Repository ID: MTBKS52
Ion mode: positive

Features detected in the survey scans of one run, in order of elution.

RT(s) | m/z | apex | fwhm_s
962 | 600.403 | 3.5e1 | 3
962 | 612.623 | 2.7e1 | 5
962 | 556.588 | 2.0e1 | 3
962 | 883.438 | 1.5e1 | 5
962 | 101.504 | 1.0e1 | 4
963 | 522.480 | 3.7e1 | 4
963 | 492.442 | 1.5e1 | 13
963 | 491.423 | 1.0e1 | 6
964 | 664.654 | 4.9e1 | 7
964 | 522.495 | 3.7e1 | 9
964 | 603.546 | 3.6e1 | 6
964 | 704.678 | 2.9e1 | 3
964 | 659.616 | 2.7e1 | 4
964 | 937.573 | 2.5e1 | 5
964 | 618.405 | 1.3e1 | 5
964 | 602.549 | 5.1e1 | 5
964 | 535.491 | 3.7e1 | 5
964 | 182.187 | 3.6e1 | 13
964 | 537.502 | 3.6e1 | 9
964 | 742.677 | 2.1e1 | 3
964 | 696.626 | 1.9e1 | 5
964 | 217.104 | 1.8e1 | 5
965 | 553.539 | 3.4e1 | 3
965 | 339.344 | 2.7e1 | 6
965 | 653.659 | 2.0e1 | 7
965 | 406.322 | 5.9e1 | 10
965 | 140.994 | 3.8e1 | 18
965 | 661.611 | 3.2e1 | 4
965 | 720.679 | 2.7e1 | 5
965 | 103.954 | 2.1e1 | 12
965 | 571.484 | 1.3e1 | 5
965 | 557.575 | 1.2e1 | 7
965 | 733.703 | 1.1e1 | 5
965 | 397.292 | 1.0e1 | 4
966 | 674.625 | 4.2e1 | 9
966 | 666.669 | 3.7e1 | 9
966 | 182.957 | 2.8e1 | 9
966 | 706.671 | 2.8e1 | 5
966 | 112.085 | 2.5e1 | 4
966 | 615.540 | 2.5e1 | 2
967 | 635.611 | 4.6e1 | 12
967 | 576.536 | 4.5e1 | 3
967 | 650.642 | 4.3e1 | 4
967 | 624.628 | 4.2e1 | 3
967 | 573.500 | 2.6e1 | 7
967 | 523.488 | 1.8e1 | 6
967 | 577.527 | 3.2e1 | 3
967 | 717.668 | 2.5e1 | 5
967 | 704.688 | 2.5e1 | 5
967 | 721.684 | 1.4e1 | 3
968 | 588.528 | 4.7e1 | 3
968 | 652.656 | 4.6e1 | 3
968 | 243.880 | 3.5e1 | 4
968 | 284.294 | 3.3e1 | 4
968 | 394.337 | 1.9e1 | 5
968 | 660.621 | 4.7e1 | 10
968 | 534.484 | 4.3e1 | 8
968 | 621.594 | 4.2e1 | 10
968 | 591.541 | 4.2e1 | 11
968 | 642.576 | 3.0e1 | 4
968 | 494.458 | 1.8e1 | 4
969 | 615.535 | 3.8e1 | 3
969 | 524.504 | 5.2e1 | 10
969 | 650.630 | 4.8e1 | 3
969 | 512.501 | 4.5e1 | 9
969 | 595.581 | 4.3e1 | 9
969 | 551.527 | 3.9e1 | 16
969 | 658.593 | 3.8e1 | 6
969 | 673.621 | 2.4e1 | 5
969 | 186.979 | 1.8e1 | 6
969 | 720.715 | 1.8e1 | 4
969 | 408.355 | 1.4e1 | 5
970 | 562.513 | 4.6e1 | 2
970 | 563.517 | 3.6e1 | 6
970 | 508.471 | 2.6e1 | 5
970 | 445.314 | 2.1e1 | 5
970 | 424.356 | 2.0e1 | 5
970 | 699.628 | 1.8e1 | 4
970 | 538.515 | 5.5e1 | 14
970 | 662.640 | 5.2e1 | 16
970 | 548.492 | 3.9e1 | 4
970 | 862.479 | 1.7e1 | 4
971 | 550.523 | 4.6e1 | 4
971 | 628.564 | 4.2e1 | 4
971 | 652.647 | 3.8e1 | 3
971 | 243.883 | 3.2e1 | 3
971 | 537.510 | 2.9e1 | 5
971 | 506.460 | 2.2e1 | 5
971 | 371.277 | 1.5e1 | 3
971 | 748.753 | 1.2e1 | 4
971 | 630.584 | 4.7e1 | 13
971 | 647.602 | 4.1e1 | 4
971 | 645.593 | 3.8e1 | 4
971 | 611.602 | 2.6e1 | 5
971 | 514.527 | 2.0e1 | 4
971 | 399.312 | 1.6e1 | 6
971 | 105.952 | 1.6e1 | 5
971 | 773.714 | 1.1e1 | 5
972 | 716.672 | 4.2e1 | 4
972 | 522.490 | 3.5e1 | 7
